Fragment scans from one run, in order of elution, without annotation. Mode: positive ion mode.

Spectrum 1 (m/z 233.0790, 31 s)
[84.960, 594]
[100.928, 87]
[100.969, 108]
[105.034, 177]
[125.989, 225]
[134.894, 119]
[144.964, 138]
[162.080, 87]
[162.968, 156]
[166.983, 87]
[167.025, 87]
[174.996, 110]
[192.999, 135]
[233.080, 1000]

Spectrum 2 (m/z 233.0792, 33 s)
[84.959, 365]
[114.984, 43]
[125.986, 115]
[127.990, 43]
[144.964, 44]
[157.007, 57]
[162.970, 44]
[163.030, 79]
[166.944, 44]
[180.987, 46]
[190.962, 62]
[192.983, 52]
[199.097, 44]
[233.081, 1000]

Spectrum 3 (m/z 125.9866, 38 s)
[84.959, 1000]
[108.043, 54]
[108.991, 54]
[109.033, 62]

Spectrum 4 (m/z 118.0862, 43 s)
[98.512, 85]
[118.087, 1000]

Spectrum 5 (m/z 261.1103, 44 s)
[83.049, 491]
[84.962, 632]
[100.993, 474]
[105.035, 877]
[118.941, 754]
[130.974, 474]
[133.105, 509]
[135.940, 421]
[136.954, 474]
[140.993, 1000]
[149.011, 579]
[154.935, 632]
[158.970, 825]
[193.004, 544]

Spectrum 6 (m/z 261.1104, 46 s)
[102.953, 94]
[128.943, 94]
[128.976, 82]
[131.002, 103]
[143.040, 90]
[151.017, 82]
[153.057, 69]
[156.104, 67]
[183.106, 64]
[186.987, 114]
[192.020, 77]
[218.067, 67]
[218.109, 67]
[261.112, 1000]

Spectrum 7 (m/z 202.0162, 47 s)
[84.960, 1000]
[97.966, 264]
[113.960, 149]
[118.943, 438]
[136.952, 426]
[140.951, 141]
[141.961, 223]
[143.996, 281]
[154.972, 182]
[159.969, 161]
[160.993, 141]
[162.955, 141]
[164.982, 207]
[179.026, 215]

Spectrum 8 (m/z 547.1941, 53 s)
[141.905, 58]
[163.078, 97]
[166.950, 57]
[184.927, 82]
[233.080, 314]
[283.037, 60]
[291.155, 57]
[314.824, 78]
[337.105, 1000]
[338.109, 387]
[358.104, 85]
[359.908, 57]
[402.687, 63]
[432.921, 70]

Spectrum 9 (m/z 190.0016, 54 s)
[84.960, 1000]
[95.087, 78]
[100.969, 94]
[125.988, 458]
[133.098, 78]
[142.044, 92]
[144.989, 104]
[156.039, 118]
[160.976, 98]
[162.967, 218]
[163.007, 100]
[163.024, 128]
[166.980, 82]
[181.004, 84]

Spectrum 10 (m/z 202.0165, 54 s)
[84.958, 308]
[97.967, 414]
[100.932, 197]
[111.009, 197]
[113.965, 278]
[116.969, 167]
[118.943, 748]
[119.032, 207]
[127.035, 182]
[131.973, 202]
[136.954, 384]
[141.959, 565]
[159.969, 1000]
[175.076, 177]

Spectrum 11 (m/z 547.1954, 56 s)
[115.957, 93]
[158.995, 66]
[159.060, 63]
[233.083, 125]
[337.102, 1000]
[338.111, 330]
[339.103, 108]
[362.987, 85]
[366.939, 93]
[380.934, 63]
[405.994, 85]
[455.032, 61]
[463.095, 74]
[477.354, 66]

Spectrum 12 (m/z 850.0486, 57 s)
[82.944, 148]
[163.943, 180]
[183.951, 193]
[207.934, 148]
[227.930, 266]
[245.936, 229]
[430.708, 152]
[563.965, 180]
[659.474, 156]
[675.978, 479]
[689.184, 168]
[807.997, 1000]
[809.024, 475]
[850.047, 184]

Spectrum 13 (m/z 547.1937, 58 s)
[105.033, 135]
[199.846, 76]
[203.156, 99]
[224.061, 60]
[234.085, 58]
[308.969, 99]
[313.067, 63]
[337.108, 1000]
[338.113, 194]
[365.138, 60]
[397.971, 76]
[399.079, 74]
[401.998, 65]
[517.003, 98]

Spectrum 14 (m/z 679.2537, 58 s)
[185.051, 106]
[249.805, 87]
[318.855, 169]
[334.983, 87]
[337.107, 505]
[342.952, 95]
[365.136, 1000]
[366.147, 185]
[448.957, 103]
[510.755, 101]
[524.575, 93]
[535.890, 114]
[542.787, 106]
[586.548, 101]

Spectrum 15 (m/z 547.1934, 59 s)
[130.928, 88]
[193.966, 79]
[215.022, 79]
[224.976, 76]
[233.080, 224]
[234.089, 119]
[270.885, 115]
[316.996, 100]
[337.104, 1000]
[338.107, 241]
[355.839, 86]
[356.845, 84]
[488.548, 93]
[506.947, 86]

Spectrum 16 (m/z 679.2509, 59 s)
[192.886, 112]
[215.022, 115]
[235.897, 145]
[337.100, 362]
[361.151, 166]
[365.139, 1000]
[365.179, 166]
[378.946, 132]
[417.870, 115]
[470.399, 155]
[484.060, 149]
[486.874, 128]
[524.321, 112]
[535.366, 135]

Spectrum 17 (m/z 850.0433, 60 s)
[179.001, 156]
[183.952, 121]
[225.933, 130]
[244.939, 114]
[245.942, 114]
[291.888, 130]
[298.029, 124]
[306.007, 160]
[320.924, 192]
[477.892, 114]
[523.961, 231]
[676.003, 189]
[695.276, 127]
[808.008, 1000]

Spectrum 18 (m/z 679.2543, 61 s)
[149.064, 74]
[187.066, 103]
[293.154, 72]
[318.829, 63]
[337.105, 329]
[365.041, 72]
[365.137, 1000]
[366.139, 152]
[384.914, 65]
[386.189, 65]
[410.967, 107]
[528.867, 81]
[584.861, 74]
[637.533, 69]

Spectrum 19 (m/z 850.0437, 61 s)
[150.986, 161]
[161.993, 161]
[176.901, 141]
[216.949, 197]
[245.938, 225]
[249.902, 281]
[501.356, 201]
[560.401, 181]
[655.975, 157]
[675.995, 221]
[676.994, 189]
[702.833, 165]
[808.008, 1000]
[809.014, 514]

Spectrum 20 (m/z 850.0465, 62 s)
[159.023, 84]
[212.912, 108]
[236.957, 61]
[237.941, 61]
[323.026, 76]
[365.816, 73]
[443.364, 67]
[452.942, 69]
[583.980, 63]
[617.905, 82]
[673.330, 65]
[675.984, 182]
[807.996, 1000]
[809.004, 237]

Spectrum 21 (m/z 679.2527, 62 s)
[113.018, 101]
[133.033, 90]
[160.987, 77]
[247.075, 79]
[256.872, 75]
[337.104, 461]
[338.106, 108]
[364.663, 101]
[365.136, 1000]
[366.144, 167]
[372.049, 73]
[407.050, 79]
[410.025, 73]
[458.904, 75]

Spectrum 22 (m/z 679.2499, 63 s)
[194.933, 103]
[206.964, 98]
[285.066, 126]
[337.109, 655]
[338.105, 149]
[365.135, 1000]
[366.135, 287]
[368.146, 121]
[417.440, 112]
[463.507, 155]
[487.924, 103]
[552.542, 106]
[578.022, 106]
[585.536, 121]

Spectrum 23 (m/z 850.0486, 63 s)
[168.973, 77]
[212.921, 99]
[243.945, 82]
[320.917, 92]
[370.969, 89]
[452.978, 94]
[491.976, 82]
[543.968, 157]
[567.916, 87]
[655.971, 96]
[675.983, 211]
[808.004, 1000]
[808.072, 113]
[809.006, 390]

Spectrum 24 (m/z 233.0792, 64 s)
[84.959, 136]
[98.977, 66]
[100.966, 97]
[101.969, 59]
[144.000, 66]
[144.958, 122]
[155.060, 84]
[162.968, 192]
[170.019, 60]
[189.009, 86]
[198.093, 68]
[208.972, 169]
[225.063, 78]
[233.081, 1000]

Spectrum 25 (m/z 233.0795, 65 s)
[84.959, 312]
[100.931, 95]
[125.987, 98]
[128.985, 90]
[143.995, 170]
[144.957, 110]
[145.020, 62]
[152.970, 52]
[162.964, 83]
[163.031, 153]
[181.042, 75]
[183.021, 59]
[209.038, 55]
[233.081, 1000]

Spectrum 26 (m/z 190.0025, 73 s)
[80.944, 118]
[84.959, 1000]
[103.965, 104]
[105.031, 101]
[114.972, 130]
[116.930, 98]
[125.990, 249]
[146.011, 124]
[147.022, 89]
[161.014, 101]
[162.966, 177]
[163.031, 237]
[174.974, 101]
[181.039, 89]

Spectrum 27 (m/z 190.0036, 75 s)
[84.959, 1000]
[98.968, 103]
[100.967, 87]
[100.996, 106]
[102.969, 204]
[120.027, 115]
[154.054, 129]
[155.025, 117]
[155.110, 150]
[156.106, 99]
[161.011, 106]
[167.051, 146]
[171.057, 103]
[181.041, 214]

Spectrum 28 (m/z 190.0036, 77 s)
[84.960, 1000]
[116.946, 88]
[120.957, 79]
[125.986, 155]
[129.846, 122]
[133.018, 86]
[133.097, 79]
[143.009, 72]
[152.950, 72]
[154.939, 81]
[160.955, 81]
[162.965, 93]
[163.027, 153]
[190.001, 98]

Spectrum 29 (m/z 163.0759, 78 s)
[77.039, 77]
[78.996, 56]
[83.048, 60]
[84.958, 1000]
[85.963, 104]
[102.970, 297]
[105.032, 640]
[113.017, 67]
[117.067, 60]
[120.027, 134]
[142.034, 70]
[145.023, 84]
[148.038, 60]
[163.077, 989]

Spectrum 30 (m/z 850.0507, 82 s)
[236.965, 180]
[245.940, 314]
[257.005, 167]
[263.946, 159]
[339.941, 159]
[349.075, 172]
[389.935, 151]
[428.305, 180]
[431.956, 151]
[455.507, 188]
[499.274, 155]
[673.374, 163]
[807.992, 1000]
[808.997, 280]

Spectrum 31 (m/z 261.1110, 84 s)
[83.049, 134]
[88.968, 112]
[136.933, 146]
[150.015, 185]
[187.025, 94]
[191.058, 119]
[193.059, 152]
[199.056, 100]
[208.955, 143]
[219.017, 94]
[223.048, 204]
[226.978, 167]
[235.067, 103]
[261.112, 1000]

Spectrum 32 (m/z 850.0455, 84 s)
[164.958, 272]
[169.051, 207]
[219.934, 150]
[245.939, 215]
[268.929, 146]
[279.924, 175]
[441.998, 203]
[473.406, 191]
[492.675, 187]
[655.976, 187]
[675.979, 224]
[676.010, 224]
[807.993, 1000]
[809.005, 646]

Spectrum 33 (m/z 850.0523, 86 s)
[190.958, 136]
[198.964, 93]
[227.927, 173]
[230.288, 91]
[245.934, 155]
[359.947, 112]
[405.030, 99]
[500.837, 101]
[510.005, 88]
[675.965, 171]
[742.965, 99]
[807.888, 125]
[808.000, 1000]
[809.002, 243]

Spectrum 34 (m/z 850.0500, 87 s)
[153.000, 98]
[182.977, 127]
[209.936, 90]
[232.917, 114]
[234.083, 134]
[234.964, 132]
[245.939, 96]
[346.980, 119]
[482.857, 119]
[583.989, 189]
[695.994, 106]
[744.210, 114]
[808.003, 1000]
[809.023, 189]

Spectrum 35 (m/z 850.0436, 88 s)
[144.104, 82]
[179.010, 104]
[227.925, 98]
[230.918, 76]
[329.975, 94]
[405.848, 78]
[411.381, 76]
[480.962, 84]
[563.978, 88]
[647.367, 74]
[656.781, 80]
[690.895, 88]
[808.005, 1000]
[850.054, 184]

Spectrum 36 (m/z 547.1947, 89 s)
[140.961, 82]
[150.063, 73]
[151.016, 76]
[233.040, 73]
[233.078, 173]
[235.080, 73]
[322.830, 80]
[337.109, 1000]
[344.977, 104]
[376.982, 91]
[399.037, 82]
[399.990, 87]
[409.053, 78]
[486.937, 84]

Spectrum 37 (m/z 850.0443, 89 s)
[227.007, 78]
[233.080, 116]
[245.938, 87]
[246.921, 98]
[299.919, 105]
[316.139, 128]
[451.948, 101]
[500.998, 76]
[563.965, 96]
[635.982, 161]
[675.975, 237]
[807.999, 1000]
[808.987, 166]
[850.057, 74]

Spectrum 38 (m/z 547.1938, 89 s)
[85.030, 104]
[96.954, 85]
[192.035, 66]
[192.914, 104]
[215.021, 73]
[233.079, 390]
[234.084, 76]
[271.820, 83]
[337.109, 1000]
[338.107, 123]
[366.446, 73]
[380.998, 83]
[391.454, 85]
[409.918, 78]

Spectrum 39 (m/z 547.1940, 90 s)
[161.996, 61]
[233.078, 252]
[244.972, 66]
[267.047, 57]
[299.100, 71]
[318.954, 52]
[336.923, 101]
[337.106, 1000]
[387.985, 57]
[426.086, 58]
[441.097, 94]
[458.933, 60]
[480.985, 79]
[532.803, 55]

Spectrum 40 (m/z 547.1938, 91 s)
[158.915, 53]
[163.864, 55]
[163.944, 55]
[167.026, 66]
[207.910, 51]
[211.936, 55]
[234.082, 85]
[279.073, 73]
[337.042, 109]
[337.106, 1000]
[338.050, 56]
[338.114, 261]
[350.938, 80]
[432.364, 55]

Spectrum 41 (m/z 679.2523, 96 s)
[178.998, 59]
[236.932, 44]
[263.924, 55]
[274.896, 57]
[319.746, 67]
[322.885, 42]
[337.110, 304]
[338.093, 68]
[365.137, 1000]
[366.143, 223]
[367.150, 42]
[407.015, 63]
[509.909, 70]
[646.828, 55]

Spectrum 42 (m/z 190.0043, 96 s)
[84.960, 1000]
[85.027, 98]
[88.951, 95]
[93.019, 170]
[104.979, 82]
[105.036, 91]
[117.053, 84]
[121.966, 100]
[131.000, 95]
[137.099, 88]
[148.978, 86]
[155.095, 84]
[162.008, 152]
[162.970, 243]

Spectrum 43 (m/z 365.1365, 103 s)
[121.099, 73]
[158.925, 48]
[162.049, 52]
[175.985, 44]
[186.936, 71]
[220.925, 65]
[243.097, 108]
[244.097, 57]
[283.008, 57]
[294.917, 54]
[304.936, 62]
[312.977, 44]
[348.010, 63]
[365.141, 1000]

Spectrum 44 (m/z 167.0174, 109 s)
[84.959, 1000]
[89.942, 72]
[105.034, 273]
[114.015, 89]
[117.934, 89]
[124.974, 98]
[125.988, 74]
[144.058, 41]
[148.947, 65]
[148.981, 98]
[149.012, 108]

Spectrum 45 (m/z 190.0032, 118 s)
[84.959, 1000]
[88.946, 87]
[102.970, 294]
[105.004, 71]
[125.980, 120]
[130.969, 73]
[132.007, 62]
[134.937, 64]
[145.016, 146]
[161.014, 60]
[163.017, 67]
[166.985, 64]
[168.949, 64]
[172.952, 64]

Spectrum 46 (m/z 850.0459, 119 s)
[138.930, 86]
[318.924, 86]
[357.806, 119]
[447.684, 119]
[471.515, 86]
[520.027, 107]
[563.962, 84]
[606.024, 129]
[675.911, 129]
[675.980, 126]
[689.878, 93]
[694.851, 91]
[808.001, 1000]
[809.005, 229]

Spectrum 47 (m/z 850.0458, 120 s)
[210.923, 128]
[232.918, 132]
[237.940, 120]
[245.931, 308]
[248.921, 316]
[263.028, 135]
[301.927, 132]
[452.053, 124]
[481.015, 165]
[604.962, 180]
[675.994, 274]
[807.988, 1000]
[809.022, 259]
[850.047, 124]

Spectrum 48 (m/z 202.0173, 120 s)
[84.959, 454]
[97.967, 342]
[113.966, 155]
[118.941, 379]
[131.974, 204]
[132.982, 138]
[136.954, 227]
[141.959, 1000]
[144.962, 147]
[159.972, 368]
[163.031, 124]
[179.981, 126]
[180.028, 121]
[184.087, 155]

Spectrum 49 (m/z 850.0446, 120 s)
[163.984, 92]
[220.009, 113]
[225.932, 94]
[227.924, 133]
[299.929, 227]
[305.018, 87]
[316.989, 84]
[360.944, 87]
[451.872, 84]
[462.717, 104]
[563.934, 133]
[704.735, 111]
[808.002, 1000]
[850.054, 106]

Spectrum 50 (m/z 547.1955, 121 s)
[141.926, 76]
[167.072, 91]
[210.904, 104]
[214.963, 78]
[226.971, 133]
[230.013, 104]
[233.088, 215]
[252.854, 83]
[296.240, 146]
[327.960, 89]
[337.106, 1000]
[338.110, 220]
[339.107, 83]
[431.888, 113]

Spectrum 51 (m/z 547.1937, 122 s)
[83.085, 92]
[164.885, 75]
[215.036, 88]
[233.081, 395]
[277.160, 98]
[327.962, 103]
[333.230, 98]
[337.110, 1000]
[338.109, 318]
[367.929, 79]
[369.962, 77]
[373.868, 73]
[399.081, 90]
[437.720, 77]

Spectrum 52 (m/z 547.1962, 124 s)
[97.063, 59]
[100.997, 96]
[197.010, 51]
[199.944, 88]
[208.872, 59]
[217.981, 70]
[233.081, 385]
[311.018, 69]
[337.109, 1000]
[338.111, 350]
[339.119, 110]
[388.077, 80]
[436.071, 59]
[462.828, 67]

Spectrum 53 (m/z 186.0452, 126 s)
[81.072, 96]
[84.959, 1000]
[97.981, 87]
[107.040, 78]
[111.078, 91]
[112.022, 82]
[112.953, 71]
[125.987, 75]
[133.854, 96]
[159.972, 73]
[163.944, 75]
[166.982, 82]
[171.114, 110]
[181.038, 75]

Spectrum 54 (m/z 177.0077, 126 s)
[84.960, 527]
[112.988, 118]
[114.983, 118]
[115.997, 182]
[120.006, 193]
[125.002, 186]
[128.951, 112]
[131.003, 406]
[131.973, 122]
[134.939, 115]
[140.042, 155]
[148.975, 118]
[149.014, 1000]
[167.023, 233]

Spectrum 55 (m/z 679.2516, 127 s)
[144.944, 157]
[281.335, 113]
[337.099, 440]
[337.158, 116]
[338.111, 138]
[365.140, 1000]
[366.140, 267]
[429.465, 148]
[466.999, 141]
[486.304, 132]
[495.015, 138]
[498.344, 113]
[508.336, 126]
[513.028, 110]

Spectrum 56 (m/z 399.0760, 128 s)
[105.034, 271]
[117.004, 211]
[178.999, 134]
[197.015, 142]
[215.021, 231]
[248.978, 211]
[283.014, 166]
[285.071, 134]
[289.245, 125]
[303.883, 142]
[337.108, 1000]
[338.099, 190]
[371.082, 162]
[399.076, 712]

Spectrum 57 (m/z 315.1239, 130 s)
[77.038, 65]
[105.033, 394]
[149.060, 1000]
[150.062, 144]

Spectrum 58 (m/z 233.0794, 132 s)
[84.959, 365]
[93.059, 65]
[105.035, 101]
[113.964, 63]
[128.986, 145]
[134.986, 83]
[151.075, 67]
[162.965, 117]
[163.004, 68]
[177.002, 63]
[179.001, 91]
[193.000, 89]
[204.949, 86]
[233.081, 1000]

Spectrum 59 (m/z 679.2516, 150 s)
[163.070, 59]
[212.079, 46]
[282.894, 63]
[337.107, 560]
[338.110, 48]
[365.136, 1000]
[366.143, 237]
[367.125, 55]
[379.036, 46]
[490.941, 57]
[492.326, 46]
[515.254, 53]
[602.633, 47]
[637.545, 92]

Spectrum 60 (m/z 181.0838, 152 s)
[95.048, 211]
[97.966, 175]
[100.991, 186]
[113.961, 211]
[116.943, 140]
[123.044, 568]
[136.034, 193]
[136.117, 147]
[141.959, 530]
[146.042, 165]
[149.011, 147]
[159.969, 849]
[173.049, 203]
[181.087, 1000]

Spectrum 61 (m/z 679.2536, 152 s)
[105.035, 49]
[155.003, 62]
[163.077, 63]
[170.987, 49]
[287.133, 56]
[337.106, 525]
[338.112, 205]
[365.138, 1000]
[366.144, 79]
[399.805, 62]
[429.981, 55]
[489.407, 56]
[527.020, 58]
[637.518, 53]

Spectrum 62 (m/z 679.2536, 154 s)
[149.063, 82]
[254.935, 65]
[271.954, 70]
[337.105, 670]
[338.108, 117]
[365.137, 1000]
[366.137, 156]
[405.902, 72]
[429.405, 74]
[473.492, 67]
[507.898, 67]
[538.009, 69]
[554.810, 69]
[637.562, 84]

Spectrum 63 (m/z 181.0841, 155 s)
[97.969, 245]
[105.035, 62]
[106.990, 56]
[113.962, 147]
[123.043, 367]
[131.977, 57]
[132.044, 68]
[138.921, 50]
[139.963, 70]
[141.961, 180]
[144.988, 59]
[157.982, 54]
[159.970, 372]
[181.085, 1000]

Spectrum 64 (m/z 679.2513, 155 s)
[84.079, 46]
[163.076, 50]
[197.009, 49]
[304.802, 46]
[306.921, 53]
[337.107, 549]
[338.113, 105]
[365.137, 1000]
[366.138, 130]
[391.035, 45]
[407.075, 51]
[427.090, 59]
[476.208, 51]
[622.987, 50]

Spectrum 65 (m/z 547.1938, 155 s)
[100.989, 56]
[105.036, 49]
[151.984, 64]
[212.982, 68]
[233.079, 256]
[234.079, 48]
[275.891, 55]
[293.183, 50]
[304.999, 48]
[305.933, 55]
[322.788, 50]
[337.106, 1000]
[338.112, 119]
[376.430, 73]

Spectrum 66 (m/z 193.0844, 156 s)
[89.060, 194]
[105.069, 194]
[127.033, 164]
[132.007, 189]
[133.065, 358]
[135.046, 164]
[135.120, 229]
[149.981, 189]
[150.978, 174]
[152.081, 209]
[164.981, 179]
[171.050, 333]
[179.062, 204]
[193.084, 1000]

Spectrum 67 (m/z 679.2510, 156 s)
[212.989, 80]
[234.080, 102]
[272.909, 72]
[275.835, 110]
[334.930, 90]
[337.108, 768]
[338.124, 92]
[353.108, 84]
[365.139, 1000]
[366.142, 506]
[496.957, 72]
[556.959, 70]
[637.538, 76]
[638.049, 72]

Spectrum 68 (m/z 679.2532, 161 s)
[160.988, 116]
[163.022, 86]
[189.043, 90]
[215.028, 86]
[238.945, 105]
[337.106, 815]
[338.111, 442]
[355.856, 101]
[365.137, 1000]
[366.145, 283]
[399.057, 90]
[405.032, 99]
[485.394, 94]
[653.235, 92]

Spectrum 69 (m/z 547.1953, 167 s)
[140.984, 124]
[181.000, 103]
[219.892, 103]
[221.058, 108]
[228.974, 106]
[233.080, 169]
[264.985, 119]
[298.113, 138]
[310.915, 103]
[337.048, 119]
[337.109, 1000]
[338.110, 455]
[407.067, 130]
[417.146, 106]

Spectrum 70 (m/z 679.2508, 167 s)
[197.016, 87]
[286.832, 90]
[307.956, 67]
[337.105, 509]
[338.112, 113]
[365.139, 1000]
[366.142, 353]
[373.927, 89]
[390.251, 66]
[440.973, 69]
[464.494, 67]
[473.010, 67]
[527.366, 110]
[580.392, 67]

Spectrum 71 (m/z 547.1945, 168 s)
[89.059, 58]
[149.015, 68]
[179.060, 62]
[233.079, 78]
[234.072, 94]
[247.929, 63]
[337.106, 1000]
[338.100, 138]
[347.077, 76]
[348.897, 61]
[451.493, 59]
[453.945, 73]
[469.506, 63]
[526.500, 128]

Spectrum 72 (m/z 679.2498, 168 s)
[105.032, 100]
[138.102, 113]
[160.995, 156]
[281.068, 107]
[305.310, 93]
[337.104, 705]
[338.109, 113]
[365.140, 1000]
[365.193, 86]
[366.138, 324]
[435.493, 91]
[445.376, 84]
[484.833, 111]
[497.937, 93]

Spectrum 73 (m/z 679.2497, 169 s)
[110.069, 44]
[179.003, 55]
[186.949, 45]
[190.903, 50]
[260.048, 49]
[337.110, 559]
[337.150, 44]
[338.069, 61]
[338.118, 102]
[355.142, 42]
[365.138, 1000]
[366.142, 169]
[462.073, 67]
[464.450, 45]

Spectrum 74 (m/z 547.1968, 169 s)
[115.959, 108]
[118.081, 53]
[140.068, 58]
[187.035, 48]
[228.909, 116]
[233.077, 186]
[337.107, 1000]
[338.111, 149]
[390.981, 64]
[393.021, 48]
[403.057, 48]
[440.472, 68]
[480.001, 81]
[503.587, 53]

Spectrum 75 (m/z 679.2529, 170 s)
[115.037, 72]
[150.069, 80]
[186.936, 91]
[212.979, 76]
[301.012, 74]
[337.108, 625]
[338.108, 115]
[365.137, 1000]
[366.139, 275]
[415.074, 122]
[466.061, 91]
[489.455, 82]
[544.996, 82]
[559.533, 83]

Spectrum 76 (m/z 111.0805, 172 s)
[75.009, 212]
[77.998, 186]
[78.998, 86]
[87.004, 1000]
[88.003, 91]
[88.024, 97]
[90.031, 71]
[91.040, 115]
[96.007, 420]
[99.016, 102]
[99.947, 86]
[105.014, 89]
[111.080, 942]

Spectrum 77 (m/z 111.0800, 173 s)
[77.038, 48]
[79.015, 82]
[81.008, 94]
[87.004, 491]
[88.896, 73]
[93.019, 128]
[96.009, 615]
[97.008, 162]
[97.024, 82]
[99.012, 70]
[106.010, 85]
[106.143, 41]
[111.079, 1000]

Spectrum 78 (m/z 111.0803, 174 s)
[77.998, 395]
[83.063, 138]
[83.910, 152]
[84.013, 224]
[85.031, 162]
[87.003, 448]
[88.005, 405]
[91.052, 167]
[94.026, 167]
[96.009, 257]
[96.992, 200]
[97.027, 381]
[99.033, 195]
[111.082, 1000]

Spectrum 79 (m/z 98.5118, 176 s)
[77.999, 270]
[81.939, 57]
[86.004, 103]
[87.005, 1000]
[88.020, 95]
[88.874, 70]
[96.009, 541]

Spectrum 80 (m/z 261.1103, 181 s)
[77.003, 88]
[131.001, 140]
[158.997, 124]
[162.992, 107]
[166.975, 107]
[169.025, 130]
[183.107, 130]
[186.985, 199]
[193.005, 111]
[195.801, 101]
[201.091, 91]
[217.123, 121]
[229.074, 124]
[261.108, 1000]

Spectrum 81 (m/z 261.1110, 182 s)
[100.995, 111]
[105.030, 160]
[112.990, 98]
[133.962, 134]
[168.976, 105]
[173.016, 114]
[176.953, 118]
[179.003, 118]
[191.068, 105]
[200.101, 108]
[225.155, 167]
[259.050, 114]
[259.171, 111]
[261.112, 1000]

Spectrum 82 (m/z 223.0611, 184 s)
[98.980, 262]
[101.025, 152]
[105.033, 1000]
[105.071, 258]
[130.994, 168]
[135.984, 156]
[137.092, 180]
[147.081, 184]
[159.971, 205]
[166.976, 156]
[178.968, 164]
[179.001, 275]
[200.136, 180]
[202.069, 229]

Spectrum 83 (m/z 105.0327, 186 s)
[77.000, 150]
[77.037, 150]
[88.024, 263]
[93.021, 413]
[95.048, 319]
[105.031, 1000]

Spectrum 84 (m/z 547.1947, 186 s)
[133.971, 241]
[161.975, 157]
[208.855, 165]
[233.081, 410]
[246.923, 268]
[303.115, 161]
[328.004, 169]
[336.023, 207]
[337.104, 1000]
[339.117, 176]
[348.981, 180]
[391.052, 195]
[434.049, 272]
[526.502, 460]

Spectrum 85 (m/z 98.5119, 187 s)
[78.001, 128]
[80.991, 51]
[87.005, 1000]
[87.034, 64]
[96.008, 425]

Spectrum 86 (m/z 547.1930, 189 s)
[183.077, 54]
[195.064, 44]
[233.090, 102]
[275.985, 42]
[279.947, 51]
[331.236, 42]
[337.106, 1000]
[338.112, 196]
[349.975, 48]
[368.986, 43]
[397.986, 61]
[403.232, 42]
[407.052, 62]
[504.095, 54]

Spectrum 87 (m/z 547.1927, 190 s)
[130.891, 45]
[150.064, 53]
[233.077, 130]
[236.957, 50]
[248.917, 51]
[319.934, 54]
[328.929, 47]
[337.107, 1000]
[338.107, 147]
[339.117, 72]
[420.975, 48]
[433.955, 51]
[526.504, 110]
[527.016, 51]

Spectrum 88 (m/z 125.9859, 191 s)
[75.027, 99]
[84.960, 1000]
[90.941, 56]
[96.996, 116]
[107.044, 81]
[108.049, 151]
[108.948, 42]
[109.029, 180]
[114.028, 166]
[117.959, 144]
[123.028, 85]

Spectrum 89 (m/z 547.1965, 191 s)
[149.012, 101]
[167.933, 62]
[205.038, 60]
[233.078, 254]
[234.088, 60]
[278.965, 63]
[330.970, 60]
[337.106, 1000]
[338.111, 259]
[339.109, 60]
[382.940, 74]
[498.488, 68]
[526.508, 92]
[527.005, 88]

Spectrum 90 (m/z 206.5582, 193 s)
[75.029, 128]
[77.005, 122]
[93.037, 122]
[97.065, 217]
[105.033, 308]
[130.998, 100]
[139.054, 122]
[141.093, 125]
[160.991, 208]
[162.019, 117]
[163.117, 1000]
[166.978, 105]
[181.122, 148]
[188.801, 125]

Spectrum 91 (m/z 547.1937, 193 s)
[210.905, 107]
[231.918, 104]
[233.079, 487]
[257.967, 116]
[268.973, 102]
[337.105, 1000]
[338.111, 124]
[349.005, 100]
[372.041, 166]
[385.135, 93]
[395.087, 119]
[458.894, 102]
[507.488, 145]
[524.974, 95]

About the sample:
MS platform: maXis
Sample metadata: run type: blank
Dataset: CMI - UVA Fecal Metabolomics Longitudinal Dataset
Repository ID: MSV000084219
